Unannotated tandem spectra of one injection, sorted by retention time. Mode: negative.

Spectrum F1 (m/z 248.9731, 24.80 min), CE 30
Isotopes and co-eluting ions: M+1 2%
x=112.9845 y=14
x=154.9729 y=18
x=248.9734 y=999

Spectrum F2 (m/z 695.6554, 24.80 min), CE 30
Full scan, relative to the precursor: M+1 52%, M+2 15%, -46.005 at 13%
x=53.9947 y=35
x=63.8862 y=42
x=86.9359 y=40
x=86.9966 y=48
x=91.0208 y=95
x=93.0166 y=999
x=100.0359 y=42
x=109.0645 y=52
x=131.1714 y=41
x=675.6462 y=72
x=683.4285 y=45
x=695.6561 y=597

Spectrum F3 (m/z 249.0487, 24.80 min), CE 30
x=112.9845 y=762
x=154.9730 y=999
x=249.0456 y=323

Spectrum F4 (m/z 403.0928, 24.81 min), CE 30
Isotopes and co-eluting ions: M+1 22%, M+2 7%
x=63.0875 y=33
x=66.8913 y=37
x=67.0775 y=39
x=91.0109 y=35
x=100.9325 y=749
x=112.9845 y=207
x=115.9196 y=999
x=127.0362 y=60
x=154.9320 y=54
x=158.9747 y=711
x=170.9673 y=40

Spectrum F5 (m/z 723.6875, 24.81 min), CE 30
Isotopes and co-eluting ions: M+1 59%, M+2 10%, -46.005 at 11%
x=65.9036 y=49
x=91.0209 y=59
x=93.0166 y=999
x=95.9313 y=48
x=152.0570 y=60
x=233.7689 y=55
x=245.7966 y=43
x=253.1927 y=55
x=421.0161 y=55
x=703.0006 y=57
x=723.6865 y=530

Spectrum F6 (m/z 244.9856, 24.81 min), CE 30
x=112.9846 y=26
x=118.9231 y=56
x=180.9888 y=999
x=217.1208 y=20

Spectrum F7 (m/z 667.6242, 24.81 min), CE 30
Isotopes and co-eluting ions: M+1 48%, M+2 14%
x=86.0682 y=38
x=91.0210 y=88
x=93.0166 y=999
x=103.0628 y=36
x=164.9464 y=43
x=190.8904 y=44
x=424.9303 y=41
x=591.8138 y=39
x=667.6240 y=695

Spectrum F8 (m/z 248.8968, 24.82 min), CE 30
x=112.9844 y=869
x=154.9729 y=999

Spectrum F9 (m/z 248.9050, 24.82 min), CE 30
x=112.9845 y=803
x=154.9730 y=999

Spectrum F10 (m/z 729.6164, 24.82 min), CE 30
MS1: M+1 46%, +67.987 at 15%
x=81.9548 y=216
x=89.8655 y=167
x=91.0831 y=194
x=165.1078 y=211
x=220.9343 y=999
x=220.9477 y=604
x=321.1138 y=215
x=380.1517 y=201

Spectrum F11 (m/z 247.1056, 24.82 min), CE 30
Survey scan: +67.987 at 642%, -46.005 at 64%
x=51.9390 y=33
x=57.0333 y=97
x=59.0490 y=135
x=78.9184 y=33
x=87.0552 y=189
x=93.0163 y=49
x=103.0389 y=97
x=111.8951 y=34
x=113.0345 y=999
x=128.9223 y=34
x=186.8672 y=35
x=201.0989 y=410
x=210.0498 y=35
x=223.9612 y=462

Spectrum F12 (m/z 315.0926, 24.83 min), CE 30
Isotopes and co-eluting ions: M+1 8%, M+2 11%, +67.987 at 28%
x=68.9945 y=221
x=112.9845 y=999
x=201.0995 y=16

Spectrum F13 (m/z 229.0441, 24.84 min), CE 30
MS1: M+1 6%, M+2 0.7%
x=68.9946 y=272
x=87.0553 y=26
x=112.9845 y=999
x=113.0346 y=28
x=115.0502 y=31
x=196.9153 y=15

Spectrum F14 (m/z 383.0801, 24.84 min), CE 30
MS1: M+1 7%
x=59.0125 y=19
x=65.9073 y=17
x=65.9349 y=18
x=68.9945 y=137
x=112.9845 y=999
x=192.2000 y=18
x=217.7917 y=19

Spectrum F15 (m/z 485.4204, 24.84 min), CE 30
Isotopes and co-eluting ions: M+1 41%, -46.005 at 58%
x=66.9213 y=49
x=68.9945 y=51
x=93.0165 y=845
x=102.1174 y=40
x=112.9845 y=283
x=146.9725 y=42
x=223.2726 y=195
x=239.7692 y=43
x=465.4125 y=112
x=485.4200 y=999

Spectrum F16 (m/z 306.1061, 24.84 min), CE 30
x=61.9871 y=999
x=128.0974 y=13
x=130.0832 y=13
x=197.7690 y=14
x=202.9109 y=14
x=210.1187 y=13
x=223.2575 y=46
x=223.2720 y=33
x=247.9794 y=17
x=272.1508 y=14

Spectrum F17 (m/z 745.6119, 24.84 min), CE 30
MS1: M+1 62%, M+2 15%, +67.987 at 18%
x=77.8753 y=276
x=135.9911 y=292
x=154.9765 y=274
x=222.9192 y=999
x=241.2555 y=364
x=295.2114 y=292
x=603.1854 y=321
x=699.6052 y=702

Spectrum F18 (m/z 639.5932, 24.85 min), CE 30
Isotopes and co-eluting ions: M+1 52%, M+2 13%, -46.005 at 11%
x=55.9113 y=23
x=91.0209 y=70
x=93.0165 y=999
x=108.9810 y=35
x=205.1419 y=28
x=314.0337 y=31
x=381.7493 y=33
x=413.1865 y=29
x=619.5859 y=56
x=639.5929 y=770

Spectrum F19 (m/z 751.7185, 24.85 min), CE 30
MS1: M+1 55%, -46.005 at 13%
x=55.9885 y=97
x=71.0297 y=88
x=82.1026 y=80
x=93.0166 y=999
x=94.1264 y=76
x=107.1332 y=68
x=116.0923 y=84
x=226.1790 y=81
x=298.0959 y=89
x=692.7691 y=88
x=751.7167 y=308

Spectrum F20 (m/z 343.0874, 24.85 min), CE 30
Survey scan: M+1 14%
x=68.9945 y=256
x=89.9907 y=15
x=112.9845 y=999
x=113.0344 y=14
x=160.0798 y=11
x=163.9590 y=14
x=168.8863 y=13
x=180.9524 y=14
x=182.8091 y=13
x=220.8355 y=115
x=315.1798 y=14

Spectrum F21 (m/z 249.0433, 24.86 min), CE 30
x=112.9844 y=879
x=154.9729 y=999

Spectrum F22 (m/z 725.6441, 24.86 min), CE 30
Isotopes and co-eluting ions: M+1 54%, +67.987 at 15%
x=87.0190 y=266
x=93.0166 y=999
x=95.0135 y=339
x=112.9844 y=643
x=130.9904 y=276
x=177.0230 y=286
x=658.9605 y=350

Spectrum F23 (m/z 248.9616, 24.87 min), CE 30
x=112.9844 y=832
x=154.9729 y=999

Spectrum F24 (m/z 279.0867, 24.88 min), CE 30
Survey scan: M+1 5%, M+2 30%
x=61.9872 y=66
x=112.9846 y=96
x=113.0346 y=75
x=115.0503 y=135
x=118.9916 y=116
x=128.0092 y=316
x=148.0138 y=62
x=156.0269 y=57
x=158.0185 y=55
x=187.1193 y=112
x=215.1146 y=999
x=223.1787 y=226
x=243.1100 y=717
x=258.9818 y=57

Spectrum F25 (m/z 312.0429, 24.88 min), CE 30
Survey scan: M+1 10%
x=68.9945 y=162
x=112.9845 y=999
x=175.9199 y=10
x=221.1715 y=69

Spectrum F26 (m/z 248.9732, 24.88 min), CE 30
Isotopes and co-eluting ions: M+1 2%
x=112.9845 y=14
x=154.9730 y=20
x=248.9734 y=999

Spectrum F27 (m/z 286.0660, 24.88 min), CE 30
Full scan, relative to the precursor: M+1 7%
x=68.9945 y=244
x=106.9851 y=63
x=112.9845 y=999
x=183.9129 y=11
x=217.9792 y=49
x=224.8715 y=16
x=224.8833 y=11

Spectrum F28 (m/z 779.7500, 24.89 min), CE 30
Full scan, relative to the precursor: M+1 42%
x=93.0166 y=999
x=102.1190 y=149
x=112.9843 y=143
x=135.8952 y=117
x=218.1441 y=111
x=241.8898 y=128
x=296.2371 y=137
x=324.3631 y=115
x=341.8068 y=124
x=402.4273 y=118
x=442.0019 y=120
x=779.7502 y=312

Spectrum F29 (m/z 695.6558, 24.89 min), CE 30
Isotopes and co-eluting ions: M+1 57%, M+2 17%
x=86.0404 y=38
x=91.0208 y=40
x=93.0166 y=999
x=140.9953 y=43
x=172.9314 y=44
x=224.9255 y=77
x=224.9374 y=88
x=339.8154 y=45
x=395.8426 y=42
x=454.9225 y=50
x=554.6747 y=44
x=623.1138 y=48
x=679.6190 y=42
x=695.6555 y=623

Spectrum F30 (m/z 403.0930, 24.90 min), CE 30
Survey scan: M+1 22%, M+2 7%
x=55.9542 y=37
x=63.0464 y=41
x=68.9945 y=56
x=100.9325 y=662
x=112.9845 y=251
x=115.9196 y=999
x=127.0366 y=82
x=131.0715 y=39
x=154.9323 y=66
x=158.9747 y=629
x=194.9055 y=45
x=323.8372 y=40
x=333.3744 y=38
x=378.7896 y=43

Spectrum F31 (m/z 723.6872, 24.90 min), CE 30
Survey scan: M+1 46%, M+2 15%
x=91.0210 y=92
x=93.0166 y=999
x=101.1160 y=51
x=253.2217 y=55
x=258.1107 y=49
x=259.8770 y=59
x=306.3320 y=49
x=336.7224 y=48
x=398.2314 y=61
x=407.5027 y=52
x=427.2416 y=52
x=427.2748 y=54
x=451.0848 y=50
x=723.6880 y=533

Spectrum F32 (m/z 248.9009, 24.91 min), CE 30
x=112.9845 y=876
x=154.9729 y=999

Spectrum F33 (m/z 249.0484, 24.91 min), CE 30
x=112.9845 y=898
x=154.9730 y=999
x=249.0458 y=351

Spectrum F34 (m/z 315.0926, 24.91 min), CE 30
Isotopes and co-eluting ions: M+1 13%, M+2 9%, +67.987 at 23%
x=68.9945 y=237
x=112.9845 y=999
x=201.0992 y=13

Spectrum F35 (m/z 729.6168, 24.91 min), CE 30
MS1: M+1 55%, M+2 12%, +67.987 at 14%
x=65.9689 y=765
x=102.1205 y=999
x=182.1895 y=750
x=200.2080 y=726
x=359.1226 y=735
x=414.1777 y=822
x=472.9320 y=816
x=570.5476 y=764

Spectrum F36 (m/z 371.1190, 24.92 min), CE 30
x=59.8932 y=29
x=68.9945 y=229
x=112.9845 y=999
x=126.9040 y=71
x=315.1795 y=55

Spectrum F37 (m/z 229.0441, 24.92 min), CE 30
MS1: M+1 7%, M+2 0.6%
x=68.9945 y=267
x=87.0552 y=21
x=112.9845 y=999
x=113.0345 y=26
x=115.0502 y=30
x=196.9155 y=15

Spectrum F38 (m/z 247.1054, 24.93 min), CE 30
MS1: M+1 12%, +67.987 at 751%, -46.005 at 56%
x=57.0334 y=77
x=57.9104 y=30
x=59.0490 y=126
x=70.0642 y=38
x=87.0553 y=204
x=103.0391 y=110
x=112.9846 y=57
x=113.0345 y=999
x=131.0342 y=55
x=134.8311 y=30
x=201.0990 y=478
x=219.9658 y=51
x=220.0343 y=35
x=223.9614 y=536

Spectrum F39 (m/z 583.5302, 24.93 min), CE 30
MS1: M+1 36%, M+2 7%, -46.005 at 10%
x=62.9488 y=14
x=71.0860 y=14
x=91.0209 y=29
x=93.0166 y=999
x=94.9958 y=18
x=112.9845 y=16
x=224.1711 y=14
x=285.1479 y=16
x=294.8667 y=15
x=322.1103 y=14
x=535.5236 y=22
x=543.5878 y=15
x=563.5244 y=87
x=583.5298 y=880

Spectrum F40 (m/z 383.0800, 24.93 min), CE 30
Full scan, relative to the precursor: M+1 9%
x=68.9944 y=122
x=96.8621 y=15
x=112.9845 y=999
x=133.8841 y=17
x=139.0056 y=21
x=256.3235 y=19

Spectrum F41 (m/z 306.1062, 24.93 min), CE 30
x=61.9871 y=999
x=68.9775 y=14
x=72.0014 y=16
x=73.9670 y=16
x=102.1180 y=14
x=102.9557 y=15
x=123.0153 y=14
x=223.2524 y=18
x=223.2657 y=51
x=247.9799 y=34

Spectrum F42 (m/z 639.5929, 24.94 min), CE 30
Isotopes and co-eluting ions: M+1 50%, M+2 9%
x=91.0211 y=27
x=93.0165 y=999
x=112.9844 y=37
x=157.1199 y=26
x=168.0172 y=31
x=214.8306 y=29
x=256.1599 y=30
x=291.3095 y=28
x=457.1477 y=29
x=564.2129 y=32
x=578.3773 y=30
x=580.4877 y=26
x=619.5853 y=59
x=639.5922 y=727

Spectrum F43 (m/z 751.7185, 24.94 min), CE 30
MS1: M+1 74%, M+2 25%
x=62.9900 y=76
x=93.0167 y=999
x=102.1188 y=82
x=113.0919 y=81
x=246.0550 y=74
x=560.9756 y=78
x=615.6621 y=91
x=751.7183 y=358

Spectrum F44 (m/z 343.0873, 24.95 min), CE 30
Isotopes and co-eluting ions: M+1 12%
x=54.0056 y=14
x=68.9945 y=250
x=93.1292 y=12
x=112.9845 y=999
x=130.1044 y=14
x=135.0477 y=14
x=224.1066 y=46
x=229.9416 y=13
x=313.9431 y=13

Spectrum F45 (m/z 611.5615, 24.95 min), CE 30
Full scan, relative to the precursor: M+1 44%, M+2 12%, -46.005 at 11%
x=59.0701 y=16
x=63.0378 y=16
x=67.9513 y=28
x=78.0575 y=20
x=91.0209 y=30
x=93.0166 y=999
x=102.1130 y=20
x=125.9334 y=17
x=242.1326 y=18
x=540.1891 y=22
x=591.5551 y=79
x=611.5613 y=826

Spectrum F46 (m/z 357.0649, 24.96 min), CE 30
x=68.9945 y=227
x=112.9845 y=999
x=220.8384 y=17

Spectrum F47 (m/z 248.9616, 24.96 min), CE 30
x=112.9845 y=804
x=154.9730 y=999

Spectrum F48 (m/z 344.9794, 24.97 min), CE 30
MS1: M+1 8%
x=68.9945 y=84
x=76.0328 y=49
x=82.8780 y=45
x=93.0169 y=85
x=111.1371 y=51
x=112.9844 y=374
x=243.0346 y=49
x=280.9832 y=999
x=301.8454 y=49

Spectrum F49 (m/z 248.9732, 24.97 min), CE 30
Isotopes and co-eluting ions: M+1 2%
x=112.9844 y=12
x=154.9730 y=17
x=248.9734 y=999

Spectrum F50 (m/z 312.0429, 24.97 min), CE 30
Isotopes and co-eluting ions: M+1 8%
x=68.9945 y=151
x=112.9845 y=999
x=225.2723 y=17
x=250.9817 y=12

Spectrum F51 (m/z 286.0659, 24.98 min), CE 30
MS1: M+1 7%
x=68.9945 y=218
x=106.9851 y=50
x=112.9845 y=999
x=170.0567 y=12
x=217.9796 y=37
x=224.8698 y=15
x=224.8817 y=15

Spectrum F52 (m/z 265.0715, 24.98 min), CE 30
x=60.0104 y=109
x=63.9923 y=91
x=68.9945 y=185
x=96.9590 y=167
x=112.9845 y=999
x=129.0059 y=113
x=129.0125 y=129
x=129.9766 y=97
x=132.8783 y=224
x=170.9469 y=158
x=220.1116 y=91
x=224.0135 y=356
x=229.0940 y=278
x=237.1427 y=98

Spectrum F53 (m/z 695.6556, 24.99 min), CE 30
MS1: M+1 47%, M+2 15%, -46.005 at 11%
x=71.9343 y=36
x=93.0165 y=999
x=154.9658 y=37
x=155.9421 y=41
x=191.1271 y=37
x=215.2635 y=37
x=224.9260 y=84
x=224.9378 y=73
x=352.2729 y=41
x=524.3369 y=38
x=530.7368 y=43
x=603.3154 y=42
x=656.9390 y=39
x=695.6561 y=592

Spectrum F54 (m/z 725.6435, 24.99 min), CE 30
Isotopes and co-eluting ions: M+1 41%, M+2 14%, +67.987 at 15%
x=58.9193 y=277
x=60.9130 y=257
x=93.0166 y=999
x=160.0801 y=281
x=300.9881 y=256
x=308.7227 y=238
x=317.9580 y=256
x=410.4674 y=282
x=468.8259 y=283
x=476.5603 y=261
x=654.5256 y=306
x=688.4744 y=310

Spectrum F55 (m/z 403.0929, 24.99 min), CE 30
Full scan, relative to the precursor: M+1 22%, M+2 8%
x=84.0359 y=45
x=91.0878 y=41
x=92.9843 y=38
x=100.9325 y=739
x=104.1446 y=38
x=112.9846 y=141
x=115.9196 y=999
x=116.8549 y=45
x=121.8751 y=42
x=127.0368 y=73
x=154.9318 y=63
x=158.9748 y=668
x=223.9717 y=40
x=328.4068 y=49

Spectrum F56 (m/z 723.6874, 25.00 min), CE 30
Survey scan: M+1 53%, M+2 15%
x=93.0166 y=999
x=201.9350 y=63
x=360.0580 y=62
x=404.6771 y=53
x=535.5309 y=65
x=568.3605 y=55
x=723.6871 y=406

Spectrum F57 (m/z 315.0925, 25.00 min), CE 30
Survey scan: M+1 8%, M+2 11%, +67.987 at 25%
x=68.9945 y=218
x=112.9845 y=999
x=113.0344 y=10
x=154.9728 y=10

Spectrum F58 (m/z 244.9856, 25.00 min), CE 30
x=112.9843 y=31
x=118.9232 y=52
x=180.9888 y=999
x=244.9856 y=12

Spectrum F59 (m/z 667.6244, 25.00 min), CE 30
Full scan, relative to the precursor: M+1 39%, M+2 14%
x=91.0210 y=62
x=93.0165 y=999
x=326.3342 y=36
x=377.2636 y=33
x=377.3965 y=32
x=402.1842 y=33
x=409.1634 y=33
x=413.0385 y=33
x=433.3175 y=32
x=451.0329 y=38
x=564.1851 y=41
x=585.5604 y=40
x=647.6168 y=52
x=667.6238 y=740

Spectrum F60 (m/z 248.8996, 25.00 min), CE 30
x=112.9844 y=883
x=154.9729 y=999

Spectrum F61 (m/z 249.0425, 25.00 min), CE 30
x=112.9845 y=842
x=154.9729 y=999

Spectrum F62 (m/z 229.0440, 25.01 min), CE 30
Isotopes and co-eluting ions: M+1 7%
x=68.9945 y=272
x=87.0552 y=22
x=112.9845 y=999
x=113.0345 y=32
x=115.0502 y=32
x=196.9154 y=18

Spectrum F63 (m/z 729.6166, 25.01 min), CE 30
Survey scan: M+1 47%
x=61.0598 y=745
x=66.0291 y=776
x=66.0509 y=835
x=75.0551 y=880
x=101.0980 y=792
x=102.1167 y=846
x=120.1523 y=999
x=203.1797 y=765
x=249.1654 y=766
x=520.3450 y=837
x=525.6859 y=812
x=562.2406 y=857
x=569.5687 y=844
x=650.8334 y=983

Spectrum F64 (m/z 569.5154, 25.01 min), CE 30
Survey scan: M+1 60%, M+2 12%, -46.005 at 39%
x=56.9035 y=55
x=91.0208 y=177
x=93.0165 y=999
x=123.8386 y=61
x=138.1582 y=57
x=143.1011 y=52
x=220.9227 y=222
x=220.9385 y=260
x=255.9341 y=60
x=412.9446 y=76
x=412.9770 y=81
x=549.5071 y=130
x=566.8119 y=63
x=569.5139 y=982

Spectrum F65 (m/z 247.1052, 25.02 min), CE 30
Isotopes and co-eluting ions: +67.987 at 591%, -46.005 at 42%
x=57.0333 y=108
x=59.0489 y=171
x=75.9630 y=31
x=87.0551 y=153
x=93.0167 y=62
x=103.0388 y=69
x=112.9842 y=81
x=113.0345 y=999
x=131.0340 y=48
x=178.9482 y=39
x=201.0989 y=512
x=223.9610 y=494
x=229.9677 y=33

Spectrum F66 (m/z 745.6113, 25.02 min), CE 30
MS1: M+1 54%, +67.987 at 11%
x=67.9133 y=148
x=77.9260 y=180
x=78.0693 y=172
x=84.8741 y=167
x=102.1142 y=189
x=222.2555 y=999
x=558.1212 y=195
x=699.6071 y=283

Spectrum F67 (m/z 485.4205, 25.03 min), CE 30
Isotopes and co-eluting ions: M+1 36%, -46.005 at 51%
x=63.0950 y=47
x=78.9881 y=44
x=93.0166 y=964
x=103.8701 y=46
x=105.1016 y=57
x=112.9843 y=360
x=145.0083 y=46
x=223.2727 y=210
x=263.2693 y=55
x=465.4153 y=111
x=485.4200 y=999

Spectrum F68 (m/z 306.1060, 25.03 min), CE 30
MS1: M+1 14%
x=61.9871 y=999
x=71.9467 y=13
x=94.8928 y=12
x=143.1363 y=12
x=184.8051 y=13
x=199.8055 y=13
x=217.0281 y=13
x=223.2566 y=30
x=223.2710 y=31
x=247.9796 y=22

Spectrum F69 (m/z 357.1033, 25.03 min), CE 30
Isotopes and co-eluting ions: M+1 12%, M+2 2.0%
x=68.9945 y=230
x=112.9845 y=999
x=222.9202 y=11

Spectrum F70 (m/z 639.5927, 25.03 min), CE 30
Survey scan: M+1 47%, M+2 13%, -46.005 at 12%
x=93.0165 y=999
x=112.9844 y=30
x=185.1042 y=28
x=212.1288 y=29
x=514.1796 y=29
x=594.7610 y=28
x=619.5865 y=51
x=639.5923 y=761

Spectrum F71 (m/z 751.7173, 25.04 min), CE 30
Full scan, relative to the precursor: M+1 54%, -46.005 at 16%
x=55.9904 y=76
x=60.8875 y=73
x=91.0851 y=83
x=93.0165 y=999
x=114.9208 y=86
x=225.1588 y=105
x=295.1108 y=75
x=367.0750 y=96
x=370.8029 y=90
x=398.7093 y=88
x=662.7347 y=84
x=751.7217 y=467

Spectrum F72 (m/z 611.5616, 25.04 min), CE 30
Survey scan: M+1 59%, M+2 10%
x=74.9895 y=22
x=91.0208 y=38
x=93.0166 y=999
x=95.0007 y=24
x=160.8077 y=22
x=224.1082 y=69
x=393.3022 y=23
x=407.1573 y=24
x=444.1941 y=23
x=469.5688 y=24
x=591.5546 y=50
x=595.4354 y=24
x=609.0050 y=22
x=611.5612 y=838

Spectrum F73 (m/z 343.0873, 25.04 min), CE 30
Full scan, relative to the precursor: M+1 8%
x=68.9945 y=255
x=69.0278 y=13
x=112.9845 y=999
x=113.0068 y=14
x=113.0345 y=17
x=120.0196 y=12

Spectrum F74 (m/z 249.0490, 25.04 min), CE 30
x=112.9844 y=839
x=154.9729 y=999
x=249.0454 y=301

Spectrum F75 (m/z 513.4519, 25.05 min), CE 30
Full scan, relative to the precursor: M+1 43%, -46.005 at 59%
x=91.0210 y=148
x=93.0166 y=899
x=112.9845 y=75
x=153.8610 y=37
x=243.2919 y=34
x=274.0167 y=32
x=388.6642 y=38
x=431.1401 y=39
x=493.4453 y=75
x=513.4511 y=999

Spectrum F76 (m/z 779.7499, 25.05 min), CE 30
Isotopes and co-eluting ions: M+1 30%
x=93.0165 y=999
x=99.9740 y=106
x=112.9846 y=154
x=226.1458 y=114
x=231.0156 y=145
x=356.8148 y=126
x=447.4446 y=112
x=513.2617 y=113
x=552.3840 y=139
x=601.1034 y=125
x=779.7463 y=295

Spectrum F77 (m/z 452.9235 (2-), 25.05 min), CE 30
x=83.9040 y=55
x=99.7730 y=48
x=112.9845 y=999
x=180.9725 y=295
x=205.7212 y=49
x=221.5997 y=210
x=221.6148 y=85
x=225.1570 y=59
x=248.9605 y=150
x=300.0362 y=50
x=301.5271 y=63
x=302.4710 y=51
x=685.0115 y=51
x=776.3077 y=66

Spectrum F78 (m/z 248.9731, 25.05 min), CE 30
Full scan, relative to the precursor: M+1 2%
x=112.9844 y=13
x=154.9729 y=15
x=248.9733 y=999

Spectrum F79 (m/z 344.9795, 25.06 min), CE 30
x=52.9339 y=44
x=55.0239 y=41
x=68.9945 y=91
x=93.0165 y=90
x=112.9845 y=352
x=158.1353 y=49
x=224.8308 y=80
x=280.9833 y=999
x=315.2538 y=48

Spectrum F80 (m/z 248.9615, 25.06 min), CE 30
x=112.9844 y=830
x=154.9729 y=999

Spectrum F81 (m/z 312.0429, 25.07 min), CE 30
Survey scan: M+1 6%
x=68.9945 y=151
x=112.9845 y=999
x=223.7446 y=37

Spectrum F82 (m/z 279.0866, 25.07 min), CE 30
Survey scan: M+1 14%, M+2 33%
x=58.9842 y=82
x=61.9870 y=115
x=112.9843 y=76
x=115.0502 y=168
x=118.9915 y=118
x=128.0089 y=346
x=165.0777 y=165
x=187.1195 y=120
x=215.1147 y=999
x=223.7445 y=87
x=232.2254 y=69
x=243.1099 y=988
x=251.1264 y=83
x=258.9816 y=93

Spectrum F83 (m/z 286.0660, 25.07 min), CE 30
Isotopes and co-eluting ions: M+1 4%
x=68.9945 y=221
x=106.9851 y=45
x=112.9845 y=999
x=113.0345 y=14
x=183.9125 y=11
x=217.9796 y=43
x=221.1749 y=49

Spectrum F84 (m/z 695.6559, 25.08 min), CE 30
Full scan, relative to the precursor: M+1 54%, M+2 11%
x=63.0663 y=44
x=91.0210 y=48
x=93.0166 y=999
x=102.0283 y=38
x=105.0717 y=35
x=112.9844 y=60
x=115.0847 y=43
x=115.8532 y=37
x=117.0551 y=51
x=224.9349 y=139
x=340.2794 y=39
x=675.6525 y=57
x=695.6559 y=593

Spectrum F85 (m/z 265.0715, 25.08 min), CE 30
x=57.9160 y=71
x=68.9945 y=122
x=69.0932 y=75
x=81.9767 y=93
x=91.0407 y=82
x=105.1127 y=76
x=112.9845 y=999
x=129.0125 y=192
x=132.8784 y=146
x=170.9470 y=184
x=224.0065 y=149
x=224.0205 y=176
x=229.0939 y=161
x=263.2229 y=88

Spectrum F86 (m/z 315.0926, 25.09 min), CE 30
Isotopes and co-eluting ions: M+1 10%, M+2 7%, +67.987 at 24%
x=68.9945 y=227
x=112.9845 y=999
x=113.0345 y=11
x=201.0988 y=15

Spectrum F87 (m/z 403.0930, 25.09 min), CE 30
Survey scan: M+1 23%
x=100.9324 y=674
x=112.9844 y=191
x=115.9196 y=999
x=127.0367 y=82
x=158.9747 y=686
x=224.7944 y=92
x=256.0771 y=40
x=321.2395 y=37

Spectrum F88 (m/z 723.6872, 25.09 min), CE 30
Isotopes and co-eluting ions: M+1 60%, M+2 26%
x=52.0489 y=54
x=63.0386 y=45
x=91.0208 y=50
x=93.0166 y=999
x=139.9500 y=59
x=247.8547 y=52
x=576.2023 y=52
x=646.1077 y=53
x=723.6876 y=398

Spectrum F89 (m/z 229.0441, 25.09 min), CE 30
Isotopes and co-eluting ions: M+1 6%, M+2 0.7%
x=68.9945 y=267
x=87.0553 y=24
x=112.9845 y=999
x=113.0345 y=31
x=115.0502 y=30
x=196.9154 y=15

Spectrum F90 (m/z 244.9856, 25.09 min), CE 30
x=112.9845 y=24
x=118.9231 y=39
x=180.9888 y=999
x=217.1196 y=13

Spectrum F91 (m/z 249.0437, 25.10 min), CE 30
x=112.9844 y=981
x=154.9729 y=999

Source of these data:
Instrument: Thermo Q Exactive HF-X Orbitrap
Sample: method: reversed phase C30, polarity switching; run type: pooled QC; sample source: Plasma VLDL Fraction; material: Blood (plasma); chromatography: Reversed phase; Thermo Accucore C30 (150 x 2.1 mm, 2.6 µm); sec fraction: QC Pool
Dataset: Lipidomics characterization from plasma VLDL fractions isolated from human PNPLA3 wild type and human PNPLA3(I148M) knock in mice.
